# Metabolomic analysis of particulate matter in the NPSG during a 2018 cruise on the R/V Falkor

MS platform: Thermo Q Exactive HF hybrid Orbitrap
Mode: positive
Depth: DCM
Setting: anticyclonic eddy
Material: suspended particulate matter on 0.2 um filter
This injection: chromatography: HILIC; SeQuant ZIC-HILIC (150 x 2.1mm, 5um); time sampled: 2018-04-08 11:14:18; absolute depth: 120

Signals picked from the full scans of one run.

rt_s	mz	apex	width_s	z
1180	464.845	2.4e6	77	-
1180	122.007	2.0e6	10	-
1180	308.886	7.8e5	58	-
1180	372.894	3.6e5	68	-
1181	636.786	8.4e5	10	-
1182	74.097	6.9e5	52	-
1183	531.817	3.8e5	34	-
1186	360.877	5.3e5	66	-
1187	570.810	1.0e6	90	-
1188	62.061	1.6e6	8	-
1190	78.956	5.9e5	8	-
1192	504.837	4.3e5	68	-
1193	102.034	3.3e5	8	-
1193	676.774	5.3e5	79	-
1194	83.061	7.8e5	67	-
1194	465.846	4.5e5	50	-
1197	120.972	2.0e6	22	-
1197	129.031	3.4e5	15	-
1201	62.061	1.4e6	14	-
1203	546.794	3.3e5	45	-
1204	480.857	7.7e5	57	-
1206	78.956	1.6e6	17	-
1206	414.850	3.9e5	75	-
1207	228.910	4.1e5	54	-
1207	292.883	3.6e5	42	-
1208	144.927	1.3e7	63	-
1208	480.820	3.6e5	44	-
1209	334.874	1.6e6	52	-
1209	146.926	1.1e6	52	-
1209	312.892	9.3e5	46	-
1209	732.804	5.6e5	62	-
1209	252.890	4.6e5	53	-
1209	816.786	4.3e5	56	-
1209	268.902	4.0e5	35	-
1209	754.785	3.2e5	47	-
1209	396.874	7.9e5	49	-
1210	502.838	7.3e5	61	-
1211	250.892	5.6e6	56	-
1211	290.884	5.4e6	57	-
1211	184.920	2.3e6	50	-
